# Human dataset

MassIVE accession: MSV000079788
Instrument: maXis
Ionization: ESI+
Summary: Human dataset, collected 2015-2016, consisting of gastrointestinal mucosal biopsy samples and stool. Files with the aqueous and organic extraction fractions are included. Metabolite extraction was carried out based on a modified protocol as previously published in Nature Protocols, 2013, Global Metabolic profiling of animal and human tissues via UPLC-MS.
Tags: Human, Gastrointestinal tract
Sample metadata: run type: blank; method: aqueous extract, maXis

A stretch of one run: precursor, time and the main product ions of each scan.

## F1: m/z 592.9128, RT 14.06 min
Masse 590.365 Int. 100; Masse 590.687 Int. 74; Masse 590.030 Int. 62; Masse 591.025 Int. 57; Masse 487.290 Int. 56; Masse 310.290 Int. 52; Masse 247.189 Int. 50; Masse 590.865 Int. 44; Masse 177.103 Int. 43; Masse 239.137 Int. 42

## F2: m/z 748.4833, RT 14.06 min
Masse 748.483 Int. 100; Masse 387.210 Int. 12; Masse 677.411 Int. 9; Masse 141.151 Int. 9; Masse 746.798 Int. 9; Masse 746.121 Int. 8; Masse 746.455 Int. 7; Masse 235.164 Int. 7; Masse 117.091 Int. 6; Masse 730.417 Int. 6

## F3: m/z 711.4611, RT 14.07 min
Masse 711.463 Int. 100; Masse 608.339 Int. 12; Masse 708.747 Int. 11; Masse 199.191 Int. 11; Masse 672.184 Int. 10; Masse 228.157 Int. 9; Masse 199.137 Int. 9; Masse 199.086 Int. 9; Masse 243.218 Int. 9; Masse 323.205 Int. 8

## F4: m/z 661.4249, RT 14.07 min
Masse 661.419 Int. 100; Masse 659.394 Int. 51; Masse 658.405 Int. 30; Masse 658.726 Int. 29; Masse 389.217 Int. 23; Masse 141.156 Int. 23; Masse 606.065 Int. 20; Masse 619.378 Int. 19; Masse 184.876 Int. 19; Masse 659.901 Int. 19

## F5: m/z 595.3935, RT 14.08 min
Masse 595.394 Int. 100; Masse 593.473 Int. 4; Masse 313.176 Int. 2; Masse 141.156 Int. 2; Masse 226.934 Int. 2; Masse 447.260 Int. 2; Masse 175.127 Int. 2; Masse 115.071 Int. 2; Masse 593.281 Int. 2; Masse 570.413 Int. 2

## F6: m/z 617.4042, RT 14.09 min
Masse 617.403 Int. 100; Masse 614.715 Int. 36; Masse 615.384 Int. 32; Masse 615.042 Int. 25; Masse 133.077 Int. 21; Masse 614.055 Int. 18; Masse 614.416 Int. 17; Masse 176.051 Int. 16; Masse 477.959 Int. 16; Masse 117.083 Int. 16

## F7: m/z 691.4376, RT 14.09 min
Masse 691.438 Int. 100; Masse 689.490 Int. 21; Masse 177.100 Int. 17; Masse 688.743 Int. 16; Masse 639.400 Int. 16; Masse 688.434 Int. 16; Masse 689.432 Int. 15; Masse 117.086 Int. 15; Masse 688.092 Int. 14; Masse 243.215 Int. 13

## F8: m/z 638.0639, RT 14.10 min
Masse 141.155 Int. 100; Masse 133.078 Int. 93; Masse 199.081 Int. 70; Masse 635.461 Int. 70; Masse 635.375 Int. 68; Masse 471.282 Int. 65; Masse 634.407 Int. 63; Masse 563.359 Int. 62; Masse 635.053 Int. 62; Masse 283.250 Int. 58

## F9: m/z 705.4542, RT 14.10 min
Masse 705.460 Int. 100; Masse 702.763 Int. 20; Masse 703.421 Int. 17; Masse 702.434 Int. 16; Masse 157.098 Int. 13; Masse 702.097 Int. 12; Masse 495.236 Int. 11; Masse 701.771 Int. 10; Masse 233.157 Int. 10; Masse 315.269 Int. 10

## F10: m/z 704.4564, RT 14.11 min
Masse 704.457 Int. 100; Masse 702.434 Int. 72; Masse 701.757 Int. 57; Masse 701.432 Int. 44; Masse 702.760 Int. 40; Masse 702.097 Int. 38; Masse 141.153 Int. 27; Masse 700.777 Int. 23; Masse 683.092 Int. 23; Masse 199.193 Int. 20

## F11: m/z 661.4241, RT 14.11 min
Masse 661.427 Int. 100; Masse 659.059 Int. 71; Masse 658.404 Int. 52; Masse 658.730 Int. 45; Masse 659.410 Int. 41; Masse 659.728 Int. 35; Masse 495.277 Int. 34; Masse 177.101 Int. 28; Masse 658.071 Int. 25; Masse 199.206 Int. 23

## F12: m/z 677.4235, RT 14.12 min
Masse 675.442 Int. 100; Masse 677.426 Int. 47; Masse 674.399 Int. 17; Masse 674.051 Int. 11; Masse 199.189 Int. 11; Masse 257.230 Int. 11; Masse 674.767 Int. 10; Masse 618.396 Int. 10; Masse 235.160 Int. 9; Masse 345.187 Int. 9

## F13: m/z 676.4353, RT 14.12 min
Masse 676.437 Int. 100; Masse 672.740 Int. 42; Masse 673.409 Int. 41; Masse 673.730 Int. 29; Masse 220.162 Int. 28; Masse 673.084 Int. 26; Masse 674.085 Int. 24; Masse 133.074 Int. 21; Masse 264.182 Int. 19; Masse 674.391 Int. 19

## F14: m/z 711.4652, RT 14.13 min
Masse 711.462 Int. 100; Masse 708.414 Int. 20; Masse 667.401 Int. 20; Masse 612.341 Int. 19; Masse 707.771 Int. 17; Masse 141.164 Int. 16; Masse 175.117 Int. 16; Masse 301.139 Int. 15; Masse 373.205 Int. 15; Masse 496.288 Int. 14

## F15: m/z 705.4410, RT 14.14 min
Masse 705.443 Int. 100; Masse 703.072 Int. 31; Masse 141.151 Int. 25; Masse 702.752 Int. 22; Masse 703.396 Int. 22; Masse 703.728 Int. 18; Masse 702.074 Int. 16; Masse 702.411 Int. 16; Masse 679.410 Int. 15; Masse 301.182 Int. 13

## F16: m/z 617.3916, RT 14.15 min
Masse 617.389 Int. 100; Masse 615.361 Int. 26; Masse 539.958 Int. 21; Masse 614.697 Int. 17; Masse 615.021 Int. 16; Masse 615.694 Int. 12; Masse 177.096 Int. 11; Masse 331.923 Int. 10; Masse 585.658 Int. 10; Masse 477.946 Int. 10

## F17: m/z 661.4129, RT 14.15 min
Masse 661.414 Int. 100; Masse 658.392 Int. 38; Masse 117.082 Int. 37; Masse 658.059 Int. 32; Masse 659.402 Int. 29; Masse 659.708 Int. 28; Masse 658.723 Int. 27; Masse 659.057 Int. 24; Masse 287.175 Int. 24; Masse 659.462 Int. 17

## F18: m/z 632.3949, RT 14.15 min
Masse 632.397 Int. 100; Masse 629.371 Int. 27; Masse 629.706 Int. 23; Masse 630.365 Int. 16; Masse 103.064 Int. 16; Masse 630.071 Int. 15; Masse 629.046 Int. 15; Masse 133.076 Int. 14; Masse 239.126 Int. 13; Masse 184.866 Int. 12

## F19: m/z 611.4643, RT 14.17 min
Masse 611.463 Int. 100; Masse 609.354 Int. 20; Masse 608.696 Int. 20; Masse 609.445 Int. 14; Masse 609.692 Int. 10; Masse 609.493 Int. 8; Masse 175.115 Int. 6; Masse 199.191 Int. 6; Masse 245.148 Int. 6; Masse 341.253 Int. 5

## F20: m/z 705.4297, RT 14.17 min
Masse 705.430 Int. 100; Masse 702.414 Int. 19; Masse 703.394 Int. 12; Masse 315.184 Int. 12; Masse 133.073 Int. 11; Masse 344.718 Int. 11; Masse 702.738 Int. 10; Masse 653.370 Int. 10; Masse 703.767 Int. 9; Masse 703.463 Int. 9

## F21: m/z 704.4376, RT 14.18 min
Masse 704.442 Int. 100; Masse 702.076 Int. 31; Masse 702.407 Int. 29; Masse 701.412 Int. 19; Masse 702.736 Int. 15; Masse 589.370 Int. 15; Masse 243.207 Int. 12; Masse 133.074 Int. 11; Masse 431.227 Int. 11; Masse 680.402 Int. 11

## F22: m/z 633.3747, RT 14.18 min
Masse 633.381 Int. 100; Masse 631.427 Int. 25; Masse 239.128 Int. 22; Masse 630.008 Int. 21; Masse 631.380 Int. 20; Masse 630.350 Int. 19; Masse 199.188 Int. 15; Masse 133.070 Int. 14; Masse 161.101 Int. 14; Masse 631.327 Int. 13

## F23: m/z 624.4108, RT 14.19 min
Masse 621.991 Int. 100; Masse 624.411 Int. 77; Masse 539.971 Int. 15; Masse 477.962 Int. 8; Masse 455.958 Int. 7; Masse 393.945 Int. 6; Masse 557.980 Int. 5; Masse 475.962 Int. 4; Masse 415.948 Int. 4

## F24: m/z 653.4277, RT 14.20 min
Masse 653.430 Int. 100; Masse 141.154 Int. 8; Masse 177.100 Int. 6; Masse 431.233 Int. 6; Masse 621.385 Int. 6; Masse 199.195 Int. 6; Masse 316.197 Int. 5; Masse 315.264 Int. 5; Masse 317.172 Int. 5; Masse 178.103 Int. 5

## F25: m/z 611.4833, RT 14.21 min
Masse 611.484 Int. 100; Masse 609.707 Int. 30; Masse 609.377 Int. 25; Masse 609.041 Int. 24; Masse 609.467 Int. 18; Masse 199.195 Int. 13; Masse 141.157 Int. 12; Masse 233.164 Int. 10; Masse 256.269 Int. 9; Masse 609.893 Int. 9

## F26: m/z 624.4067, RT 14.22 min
Masse 621.987 Int. 100; Masse 624.406 Int. 83; Masse 539.969 Int. 15; Masse 477.955 Int. 8; Masse 557.982 Int. 7; Masse 455.956 Int. 7; Masse 393.945 Int. 7; Masse 331.931 Int. 5; Masse 475.961 Int. 4; Masse 413.952 Int. 4

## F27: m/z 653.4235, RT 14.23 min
Masse 653.424 Int. 100; Masse 331.190 Int. 9; Masse 133.080 Int. 9; Masse 651.375 Int. 8; Masse 323.204 Int. 7; Masse 257.225 Int. 6; Masse 445.239 Int. 6; Masse 345.207 Int. 6; Masse 461.276 Int. 6; Masse 286.189 Int. 5

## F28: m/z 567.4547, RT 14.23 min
Masse 567.456 Int. 100; Masse 565.451 Int. 20; Masse 565.471 Int. 17; Masse 158.950 Int. 13; Masse 184.871 Int. 11; Masse 176.057 Int. 10; Masse 243.160 Int. 10; Masse 546.331 Int. 9; Masse 445.251 Int. 9; Masse 107.081 Int. 8

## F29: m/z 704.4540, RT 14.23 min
Masse 704.454 Int. 100; Masse 702.759 Int. 41; Masse 702.096 Int. 28; Masse 701.423 Int. 23; Masse 701.759 Int. 20; Masse 257.230 Int. 13; Masse 632.901 Int. 12; Masse 679.422 Int. 12; Masse 555.583 Int. 12; Masse 331.258 Int. 12

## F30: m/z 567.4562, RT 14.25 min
Masse 567.456 Int. 100; Masse 565.441 Int. 8; Masse 117.085 Int. 8; Masse 294.913 Int. 7; Masse 184.878 Int. 6; Masse 565.346 Int. 5; Masse 191.057 Int. 4; Masse 233.057 Int. 4; Masse 565.501 Int. 4; Masse 313.993 Int. 4

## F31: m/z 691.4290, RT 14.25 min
Masse 691.432 Int. 100; Masse 688.417 Int. 37; Masse 688.728 Int. 19; Masse 177.098 Int. 17; Masse 688.075 Int. 17; Masse 389.180 Int. 16; Masse 689.412 Int. 16; Masse 199.079 Int. 15; Masse 624.909 Int. 15; Masse 625.405 Int. 12

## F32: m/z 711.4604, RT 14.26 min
Masse 711.455 Int. 100; Masse 141.151 Int. 21; Masse 658.391 Int. 17; Masse 199.078 Int. 16; Masse 663.755 Int. 16; Masse 551.291 Int. 14; Masse 552.291 Int. 13; Masse 445.259 Int. 13; Masse 117.082 Int. 13; Masse 133.076 Int. 12

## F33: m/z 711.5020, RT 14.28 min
Masse 711.504 Int. 100; Masse 487.319 Int. 21; Masse 708.459 Int. 21; Masse 429.283 Int. 17; Masse 359.196 Int. 16; Masse 658.754 Int. 14; Masse 668.768 Int. 14; Masse 622.004 Int. 14; Masse 709.447 Int. 13; Masse 103.078 Int. 12

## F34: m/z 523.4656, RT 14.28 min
Masse 523.463 Int. 100; Masse 158.964 Int. 14; Masse 521.476 Int. 14; Masse 346.122 Int. 9; Masse 269.136 Int. 8; Masse 204.110 Int. 8; Masse 343.203 Int. 7; Masse 219.209 Int. 7; Masse 146.914 Int. 7; Masse 296.299 Int. 7

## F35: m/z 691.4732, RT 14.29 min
Masse 691.476 Int. 100; Masse 688.442 Int. 25; Masse 688.122 Int. 20; Masse 213.108 Int. 18; Masse 151.083 Int. 16; Masse 689.125 Int. 16; Masse 688.784 Int. 16; Masse 226.948 Int. 15; Masse 199.203 Int. 15; Masse 624.455 Int. 15

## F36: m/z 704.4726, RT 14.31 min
Masse 704.471 Int. 100; Masse 702.099 Int. 20; Masse 702.769 Int. 16; Masse 701.781 Int. 10; Masse 327.215 Int. 9; Masse 669.939 Int. 9; Masse 701.444 Int. 7; Masse 702.443 Int. 7; Masse 687.773 Int. 6; Masse 133.082 Int. 6

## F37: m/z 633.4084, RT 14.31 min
Masse 633.410 Int. 100; Masse 117.084 Int. 17; Masse 630.278 Int. 16; Masse 563.349 Int. 16; Masse 631.054 Int. 15; Masse 631.410 Int. 15; Masse 297.184 Int. 15; Masse 363.170 Int. 15; Masse 166.082 Int. 15; Masse 416.263 Int. 15

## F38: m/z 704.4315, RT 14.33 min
Masse 704.432 Int. 100; Masse 702.077 Int. 24; Masse 702.407 Int. 15; Masse 702.735 Int. 10; Masse 701.404 Int. 8; Masse 141.148 Int. 8; Masse 701.745 Int. 7; Masse 294.910 Int. 6; Masse 331.174 Int. 6; Masse 175.110 Int. 6

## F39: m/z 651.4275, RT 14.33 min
Masse 649.369 Int. 100; Masse 648.384 Int. 81; Masse 648.708 Int. 64; Masse 649.038 Int. 62; Masse 649.158 Int. 31; Masse 133.073 Int. 29; Masse 429.230 Int. 28; Masse 648.880 Int. 28; Masse 257.167 Int. 27; Masse 649.692 Int. 27

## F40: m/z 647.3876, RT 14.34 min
Masse 647.392 Int. 100; Masse 645.355 Int. 24; Masse 644.374 Int. 22; Masse 331.177 Int. 19; Masse 199.073 Int. 15; Masse 239.123 Int. 13; Masse 644.032 Int. 13; Masse 508.133 Int. 11; Masse 429.254 Int. 11; Masse 417.169 Int. 10

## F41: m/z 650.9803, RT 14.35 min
Masse 648.441 Int. 100; Masse 649.085 Int. 66; Masse 649.419 Int. 66; Masse 648.759 Int. 61; Masse 648.096 Int. 50; Masse 648.946 Int. 43; Masse 647.941 Int. 41; Masse 647.450 Int. 34; Masse 429.279 Int. 34; Masse 250.179 Int. 30

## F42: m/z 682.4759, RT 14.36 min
Masse 682.476 Int. 100; Masse 117.089 Int. 9; Masse 680.976 Int. 7; Masse 678.769 Int. 7; Masse 636.513 Int. 7; Masse 659.586 Int. 7; Masse 679.454 Int. 6; Masse 680.435 Int. 6; Masse 666.563 Int. 6; Masse 199.201 Int. 5

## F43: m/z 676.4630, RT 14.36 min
Masse 676.462 Int. 100; Masse 673.439 Int. 22; Masse 673.769 Int. 16; Masse 257.241 Int. 11; Masse 653.760 Int. 11; Masse 115.073 Int. 11; Masse 177.109 Int. 11; Masse 445.268 Int. 10; Masse 141.162 Int. 10; Masse 674.107 Int. 10

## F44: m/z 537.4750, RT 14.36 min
Masse 537.474 Int. 100; Masse 535.315 Int. 13; Masse 240.221 Int. 8; Masse 296.286 Int. 8; Masse 284.807 Int. 7; Masse 231.067 Int. 7; Masse 431.260 Int. 6; Masse 200.938 Int. 6; Masse 184.057 Int. 6; Masse 228.825 Int. 6

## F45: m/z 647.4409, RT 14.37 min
Masse 647.444 Int. 100; Masse 233.166 Int. 28; Masse 644.089 Int. 27; Masse 644.410 Int. 21; Masse 645.080 Int. 20; Masse 645.429 Int. 19; Masse 133.084 Int. 17; Masse 644.731 Int. 16; Masse 644.763 Int. 16; Masse 141.158 Int. 16

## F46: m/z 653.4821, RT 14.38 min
Masse 653.483 Int. 100; Masse 257.249 Int. 3; Masse 629.783 Int. 2; Masse 480.341 Int. 2; Masse 158.962 Int. 2; Masse 175.135 Int. 2; Masse 637.981 Int. 2; Masse 650.161 Int. 2; Masse 611.402 Int. 2; Masse 243.249 Int. 2

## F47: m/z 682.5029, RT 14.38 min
Masse 682.501 Int. 100; Masse 141.165 Int. 11; Masse 177.115 Int. 9; Masse 653.501 Int. 7; Masse 243.238 Int. 7; Masse 659.104 Int. 7; Masse 679.480 Int. 7; Masse 257.251 Int. 7; Masse 447.297 Int. 7; Masse 101.120 Int. 6

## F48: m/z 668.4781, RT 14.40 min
Masse 668.480 Int. 100; Masse 147.120 Int. 13; Masse 175.136 Int. 12; Masse 205.146 Int. 12; Masse 199.095 Int. 12; Masse 294.943 Int. 11; Masse 373.234 Int. 11; Masse 199.206 Int. 10; Masse 665.420 Int. 10; Masse 649.449 Int. 9

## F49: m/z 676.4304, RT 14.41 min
Masse 676.434 Int. 100; Masse 674.068 Int. 31; Masse 673.739 Int. 19; Masse 673.405 Int. 18; Masse 640.415 Int. 14; Masse 117.084 Int. 14; Masse 177.097 Int. 11; Masse 141.155 Int. 10; Masse 505.313 Int. 10; Masse 199.076 Int. 10

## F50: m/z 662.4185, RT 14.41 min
Masse 662.421 Int. 100; Masse 659.395 Int. 22; Masse 141.155 Int. 15; Masse 177.100 Int. 14; Masse 659.717 Int. 14; Masse 165.081 Int. 13; Masse 660.061 Int. 13; Masse 621.377 Int. 12; Masse 213.101 Int. 11; Masse 301.839 Int. 11

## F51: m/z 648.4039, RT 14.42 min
Masse 646.423 Int. 100; Masse 648.406 Int. 64; Masse 257.226 Int. 35; Masse 117.085 Int. 24; Masse 177.104 Int. 18; Masse 645.380 Int. 16; Masse 199.197 Int. 16; Masse 233.162 Int. 14; Masse 141.152 Int. 14; Masse 158.948 Int. 12

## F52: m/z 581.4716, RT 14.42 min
Masse 581.473 Int. 100; Masse 579.460 Int. 15; Masse 579.309 Int. 12; Masse 578.874 Int. 6; Masse 226.873 Int. 5; Masse 549.315 Int. 5; Masse 446.251 Int. 5; Masse 495.063 Int. 5; Masse 545.365 Int. 5; Masse 399.122 Int. 4

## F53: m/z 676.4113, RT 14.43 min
Masse 676.412 Int. 100; Masse 673.721 Int. 32; Masse 673.393 Int. 24; Masse 674.381 Int. 24; Masse 141.147 Int. 17; Masse 629.687 Int. 17; Masse 467.251 Int. 15; Masse 612.867 Int. 14; Masse 343.184 Int. 13; Masse 327.199 Int. 13

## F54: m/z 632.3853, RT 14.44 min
Masse 632.384 Int. 100; Masse 629.687 Int. 49; Masse 629.036 Int. 39; Masse 630.366 Int. 32; Masse 629.352 Int. 32; Masse 630.025 Int. 31; Masse 621.366 Int. 30; Masse 610.669 Int. 27; Masse 629.435 Int. 25; Masse 199.071 Int. 20

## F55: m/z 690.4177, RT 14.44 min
Masse 690.418 Int. 100; Masse 688.394 Int. 40; Masse 687.731 Int. 39; Masse 687.066 Int. 20; Masse 688.718 Int. 17; Masse 687.397 Int. 17; Masse 688.067 Int. 15; Masse 177.094 Int. 14; Masse 133.075 Int. 14; Masse 141.149 Int. 14

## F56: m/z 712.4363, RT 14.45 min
Masse 712.436 Int. 100; Masse 693.053 Int. 15; Masse 454.315 Int. 14; Masse 710.753 Int. 14; Masse 117.079 Int. 14; Masse 663.378 Int. 12; Masse 141.148 Int. 12; Masse 692.408 Int. 12; Masse 694.385 Int. 11; Masse 682.425 Int. 11

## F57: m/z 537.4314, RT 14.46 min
Masse 537.433 Int. 100; Masse 535.271 Int. 9; Masse 242.226 Int. 6; Masse 355.254 Int. 6; Masse 296.263 Int. 6; Masse 147.058 Int. 5; Masse 298.276 Int. 5; Masse 482.235 Int. 5; Masse 343.182 Int. 5; Masse 329.168 Int. 4

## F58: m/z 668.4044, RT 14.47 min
Masse 668.409 Int. 100; Masse 417.207 Int. 16; Masse 158.949 Int. 15; Masse 445.225 Int. 15; Masse 666.404 Int. 14; Masse 665.392 Int. 12; Masse 115.912 Int. 12; Masse 621.017 Int. 12; Masse 630.080 Int. 11; Masse 472.330 Int. 11

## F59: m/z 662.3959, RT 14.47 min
Masse 662.398 Int. 100; Masse 329.154 Int. 19; Masse 659.695 Int. 18; Masse 247.183 Int. 18; Masse 191.104 Int. 17; Masse 660.365 Int. 16; Masse 659.375 Int. 15; Masse 129.049 Int. 14; Masse 658.894 Int. 14; Masse 499.235 Int. 14

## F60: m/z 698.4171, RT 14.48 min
Masse 698.421 Int. 100; Masse 696.418 Int. 17; Masse 696.760 Int. 16; Masse 158.949 Int. 12; Masse 677.092 Int. 12; Masse 415.232 Int. 11; Masse 696.074 Int. 11; Masse 669.382 Int. 10; Masse 313.178 Int. 10; Masse 677.496 Int. 9

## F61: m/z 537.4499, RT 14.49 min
Masse 537.448 Int. 100; Masse 535.291 Int. 23; Masse 535.452 Int. 8; Masse 240.213 Int. 7; Masse 534.475 Int. 6; Masse 249.226 Int. 6; Masse 270.270 Int. 6; Masse 200.932 Int. 6; Masse 268.286 Int. 4; Masse 311.235 Int. 4

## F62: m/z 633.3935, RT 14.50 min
Masse 633.399 Int. 100; Masse 630.038 Int. 25; Masse 621.374 Int. 21; Masse 174.061 Int. 16; Masse 631.422 Int. 16; Masse 631.272 Int. 14; Masse 419.203 Int. 14; Masse 467.251 Int. 14; Masse 457.052 Int. 13; Masse 630.386 Int. 13

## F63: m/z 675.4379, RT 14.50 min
Masse 675.436 Int. 100; Masse 673.406 Int. 39; Masse 672.738 Int. 33; Masse 673.074 Int. 26; Masse 673.742 Int. 24; Masse 672.413 Int. 19; Masse 331.188 Int. 12; Masse 622.310 Int. 11; Masse 401.236 Int. 10; Masse 316.210 Int. 10

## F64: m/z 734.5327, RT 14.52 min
Masse 734.534 Int. 100; Masse 697.509 Int. 13; Masse 731.504 Int. 12; Masse 732.161 Int. 12; Masse 732.757 Int. 11; Masse 502.348 Int. 10; Masse 228.174 Int. 10; Masse 730.843 Int. 10; Masse 177.111 Int. 9; Masse 667.578 Int. 9

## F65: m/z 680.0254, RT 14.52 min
Masse 677.480 Int. 100; Masse 676.484 Int. 93; Masse 199.207 Int. 57; Masse 676.992 Int. 51; Masse 678.136 Int. 45; Masse 677.984 Int. 42; Masse 677.799 Int. 33; Masse 141.170 Int. 31; Masse 677.141 Int. 31; Masse 678.473 Int. 28

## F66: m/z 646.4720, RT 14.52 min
Masse 646.472 Int. 100; Masse 643.778 Int. 68; Masse 644.446 Int. 44; Masse 644.114 Int. 41; Masse 644.779 Int. 35; Masse 250.187 Int. 26; Masse 624.755 Int. 24; Masse 643.447 Int. 23; Masse 103.076 Int. 22; Masse 373.253 Int. 21

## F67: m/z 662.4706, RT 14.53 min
Masse 662.472 Int. 100; Masse 659.449 Int. 36; Masse 659.779 Int. 31; Masse 658.791 Int. 22; Masse 660.454 Int. 19; Masse 279.717 Int. 15; Masse 387.234 Int. 14; Masse 293.224 Int. 14; Masse 656.490 Int. 12; Masse 370.265 Int. 12

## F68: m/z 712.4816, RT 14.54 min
Masse 712.488 Int. 100; Masse 710.782 Int. 23; Masse 199.085 Int. 14; Masse 115.068 Int. 13; Masse 688.435 Int. 13; Masse 345.224 Int. 12; Masse 682.977 Int. 12; Masse 255.148 Int. 11; Masse 95.052 Int. 11; Masse 710.320 Int. 10

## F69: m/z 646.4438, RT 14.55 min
Masse 646.438 Int. 100; Masse 644.404 Int. 67; Masse 643.749 Int. 60; Masse 643.414 Int. 36; Masse 644.075 Int. 26; Masse 360.246 Int. 20; Masse 644.742 Int. 18; Masse 643.939 Int. 12; Masse 173.096 Int. 11; Masse 161.114 Int. 11

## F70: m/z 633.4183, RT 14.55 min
Masse 633.422 Int. 100; Masse 631.462 Int. 33; Masse 630.064 Int. 24; Masse 630.393 Int. 21; Masse 264.187 Int. 17; Masse 511.373 Int. 17; Masse 631.122 Int. 17; Masse 287.257 Int. 17; Masse 217.120 Int. 17; Masse 166.089 Int. 16

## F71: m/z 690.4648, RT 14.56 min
Masse 690.467 Int. 100; Masse 687.443 Int. 29; Masse 688.109 Int. 28; Masse 687.775 Int. 22; Masse 688.748 Int. 21; Masse 687.116 Int. 19; Masse 688.436 Int. 17; Masse 688.758 Int. 16; Masse 117.088 Int. 14; Masse 332.212 Int. 12

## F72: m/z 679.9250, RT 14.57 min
Masse 677.376 Int. 100; Masse 676.394 Int. 73; Masse 677.879 Int. 69; Masse 678.374 Int. 64; Masse 677.706 Int. 62; Masse 676.887 Int. 50; Masse 677.075 Int. 23; Masse 677.040 Int. 20; Masse 431.205 Int. 18; Masse 141.146 Int. 17

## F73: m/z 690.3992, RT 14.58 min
Masse 690.400 Int. 100; Masse 688.375 Int. 40; Masse 687.382 Int. 29; Masse 688.703 Int. 25; Masse 688.041 Int. 18; Masse 687.716 Int. 13; Masse 686.715 Int. 13; Masse 687.047 Int. 11; Masse 205.118 Int. 10; Masse 301.145 Int. 10

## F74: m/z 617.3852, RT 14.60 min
Masse 617.388 Int. 100; Masse 615.027 Int. 42; Masse 614.690 Int. 40; Masse 539.961 Int. 32; Masse 615.427 Int. 29; Masse 614.035 Int. 24; Masse 557.979 Int. 16; Masse 230.204 Int. 14; Masse 172.092 Int. 14; Masse 384.240 Int. 14

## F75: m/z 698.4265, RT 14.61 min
Masse 698.423 Int. 100; Masse 643.721 Int. 10; Masse 696.925 Int. 9; Masse 696.752 Int. 9; Masse 483.271 Int. 8; Masse 696.107 Int. 8; Masse 696.425 Int. 8; Masse 158.950 Int. 8; Masse 695.974 Int. 8; Masse 661.432 Int. 8

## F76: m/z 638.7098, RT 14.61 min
Masse 638.706 Int. 100; Masse 635.368 Int. 32; Masse 399.272 Int. 27; Masse 143.080 Int. 26; Masse 621.366 Int. 25; Masse 214.139 Int. 25; Masse 466.272 Int. 24; Masse 158.947 Int. 24; Masse 158.079 Int. 23; Masse 451.290 Int. 23

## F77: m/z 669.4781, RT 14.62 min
Masse 669.475 Int. 100; Masse 667.413 Int. 30; Masse 141.165 Int. 22; Masse 667.457 Int. 21; Masse 667.796 Int. 19; Masse 667.970 Int. 18; Masse 157.106 Int. 15; Masse 213.181 Int. 15; Masse 235.175 Int. 14; Masse 117.092 Int. 14

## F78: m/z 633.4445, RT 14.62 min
Masse 633.452 Int. 100; Masse 630.430 Int. 15; Masse 630.753 Int. 12; Masse 631.430 Int. 12; Masse 101.064 Int. 12; Masse 609.739 Int. 12; Masse 158.967 Int. 12; Masse 621.430 Int. 11; Masse 631.468 Int. 11; Masse 255.161 Int. 10

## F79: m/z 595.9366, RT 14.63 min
Masse 595.936 Int. 100; Masse 354.224 Int. 8; Masse 141.167 Int. 8; Masse 311.123 Int. 8; Masse 371.232 Int. 8; Masse 592.729 Int. 8; Masse 379.749 Int. 8; Masse 554.051 Int. 8; Masse 254.049 Int. 7; Masse 443.297 Int. 7

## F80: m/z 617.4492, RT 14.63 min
Masse 617.450 Int. 100; Masse 614.751 Int. 36; Masse 615.490 Int. 31; Masse 615.416 Int. 29; Masse 614.430 Int. 25; Masse 615.764 Int. 24; Masse 614.105 Int. 23; Masse 177.115 Int. 16; Masse 540.015 Int. 15; Masse 345.239 Int. 15

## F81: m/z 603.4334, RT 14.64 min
Masse 603.436 Int. 100; Masse 601.062 Int. 15; Masse 601.405 Int. 15; Masse 239.157 Int. 15; Masse 566.434 Int. 14; Masse 581.071 Int. 14; Masse 475.303 Int. 13; Masse 158.974 Int. 13; Masse 582.399 Int. 12; Masse 199.096 Int. 12

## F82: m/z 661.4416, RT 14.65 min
Masse 661.443 Int. 100; Masse 658.415 Int. 20; Masse 658.739 Int. 20; Masse 659.423 Int. 19; Masse 658.093 Int. 17; Masse 657.769 Int. 13; Masse 615.395 Int. 11; Masse 658.513 Int. 11; Masse 170.095 Int. 10; Masse 643.632 Int. 10

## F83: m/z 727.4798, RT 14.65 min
Masse 727.482 Int. 100; Masse 133.083 Int. 25; Masse 725.796 Int. 25; Masse 725.494 Int. 20; Masse 141.166 Int. 15; Masse 672.437 Int. 15; Masse 247.805 Int. 14; Masse 673.404 Int. 14; Masse 702.807 Int. 14; Masse 680.434 Int. 13

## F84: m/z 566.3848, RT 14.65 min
Masse 566.389 Int. 100; Masse 158.961 Int. 19; Masse 373.219 Int. 12; Masse 433.304 Int. 11; Masse 563.370 Int. 11; Masse 445.357 Int. 10; Masse 161.085 Int. 9; Masse 175.028 Int. 9; Masse 424.266 Int. 9; Masse 175.125 Int. 9

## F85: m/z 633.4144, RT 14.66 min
Masse 633.413 Int. 100; Masse 630.394 Int. 18; Masse 133.085 Int. 14; Masse 611.408 Int. 14; Masse 226.943 Int. 13; Masse 199.197 Int. 12; Masse 631.866 Int. 12; Masse 279.192 Int. 11; Masse 343.204 Int. 10; Masse 480.694 Int. 9

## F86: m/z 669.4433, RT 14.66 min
Masse 669.443 Int. 100; Masse 667.432 Int. 67; Masse 667.383 Int. 36; Masse 667.770 Int. 29; Masse 158.961 Int. 23; Masse 667.660 Int. 18; Masse 648.083 Int. 18; Masse 177.107 Int. 18; Masse 667.100 Int. 17; Masse 645.419 Int. 14

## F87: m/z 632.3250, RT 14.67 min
Masse 632.328 Int. 100; Masse 629.298 Int. 32; Masse 630.319 Int. 22; Masse 629.351 Int. 21; Masse 629.636 Int. 19; Masse 629.971 Int. 17; Masse 186.088 Int. 17; Masse 595.302 Int. 17; Masse 617.631 Int. 16; Masse 179.092 Int. 15

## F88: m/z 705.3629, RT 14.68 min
Masse 705.364 Int. 100; Masse 702.660 Int. 30; Masse 701.670 Int. 25; Masse 702.337 Int. 23; Masse 702.981 Int. 18; Masse 701.990 Int. 16; Masse 703.318 Int. 15; Masse 667.676 Int. 13; Masse 701.945 Int. 13; Masse 681.987 Int. 13

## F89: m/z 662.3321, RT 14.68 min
Masse 662.337 Int. 100; Masse 643.312 Int. 35; Masse 659.309 Int. 32; Masse 659.644 Int. 31; Masse 595.329 Int. 24; Masse 639.331 Int. 22; Masse 658.991 Int. 22; Masse 660.338 Int. 21; Masse 177.076 Int. 18; Masse 351.155 Int. 17

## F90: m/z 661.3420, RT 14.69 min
Masse 661.344 Int. 100; Masse 658.987 Int. 40; Masse 659.653 Int. 37; Masse 658.318 Int. 35; Masse 659.322 Int. 29; Masse 658.652 Int. 20; Masse 215.162 Int. 14; Masse 639.305 Int. 14; Masse 220.124 Int. 13; Masse 638.307 Int. 13

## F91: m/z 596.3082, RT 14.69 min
Masse 596.306 Int. 100; Masse 594.618 Int. 34; Masse 594.399 Int. 14; Masse 431.197 Int. 13; Masse 431.168 Int. 12; Masse 158.932 Int. 11; Masse 165.068 Int. 10; Masse 399.239 Int. 10; Masse 587.135 Int. 10; Masse 171.139 Int. 10

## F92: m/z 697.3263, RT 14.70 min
Masse 697.327 Int. 100; Masse 141.130 Int. 18; Masse 673.289 Int. 16; Masse 677.962 Int. 15; Masse 199.153 Int. 13; Masse 487.196 Int. 13; Masse 191.082 Int. 11; Masse 373.149 Int. 11; Masse 324.160 Int. 11; Masse 606.189 Int. 11

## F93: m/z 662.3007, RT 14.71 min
Masse 662.302 Int. 100; Masse 660.312 Int. 29; Masse 658.955 Int. 21; Masse 659.609 Int. 20; Masse 619.044 Int. 18; Masse 660.263 Int. 18; Masse 158.923 Int. 16; Masse 175.089 Int. 16; Masse 551.196 Int. 15; Masse 547.563 Int. 15

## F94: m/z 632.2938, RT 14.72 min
Masse 632.297 Int. 100; Masse 629.266 Int. 42; Masse 629.598 Int. 34; Masse 628.941 Int. 33; Masse 629.941 Int. 32; Masse 630.277 Int. 23; Masse 279.137 Int. 23; Masse 525.225 Int. 23; Masse 630.599 Int. 22; Masse 566.055 Int. 18

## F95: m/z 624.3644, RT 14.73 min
Masse 621.947 Int. 100; Masse 624.366 Int. 47; Masse 539.932 Int. 11; Masse 557.936 Int. 9; Masse 455.929 Int. 6; Masse 477.927 Int. 5; Masse 393.920 Int. 5; Masse 125.972 Int. 5; Masse 540.930 Int. 5; Masse 467.753 Int. 4

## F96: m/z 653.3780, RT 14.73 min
Masse 653.378 Int. 100; Masse 649.997 Int. 9; Masse 199.182 Int. 7; Masse 117.075 Int. 7; Masse 175.108 Int. 6; Masse 141.143 Int. 6; Masse 329.152 Int. 6; Masse 221.113 Int. 6; Masse 133.073 Int. 6; Masse 633.344 Int. 6

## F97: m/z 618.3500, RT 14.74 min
Masse 618.350 Int. 100; Masse 539.935 Int. 38; Masse 615.640 Int. 14; Masse 477.926 Int. 13; Masse 393.914 Int. 11; Masse 269.898 Int. 11; Masse 99.031 Int. 10; Masse 455.931 Int. 10; Masse 612.657 Int. 10; Masse 141.152 Int. 10

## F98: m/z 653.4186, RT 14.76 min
Masse 653.420 Int. 100; Masse 117.083 Int. 12; Masse 621.364 Int. 10; Masse 331.187 Int. 9; Masse 648.367 Int. 9; Masse 651.432 Int. 8; Masse 629.356 Int. 7; Masse 650.961 Int. 7; Masse 640.359 Int. 6; Masse 352.175 Int. 6

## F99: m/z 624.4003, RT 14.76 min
Masse 621.981 Int. 100; Masse 624.399 Int. 37; Masse 539.964 Int. 13; Masse 455.951 Int. 8; Masse 477.953 Int. 7; Masse 540.968 Int. 6; Masse 413.938 Int. 6; Masse 557.977 Int. 5; Masse 475.961 Int. 5; Masse 393.942 Int. 5

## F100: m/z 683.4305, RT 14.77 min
Masse 683.432 Int. 100; Masse 141.153 Int. 28; Masse 210.094 Int. 10; Masse 620.358 Int. 10; Masse 388.202 Int. 9; Masse 177.096 Int. 9; Masse 638.354 Int. 9; Masse 679.409 Int. 8; Masse 681.460 Int. 8; Masse 663.720 Int. 7
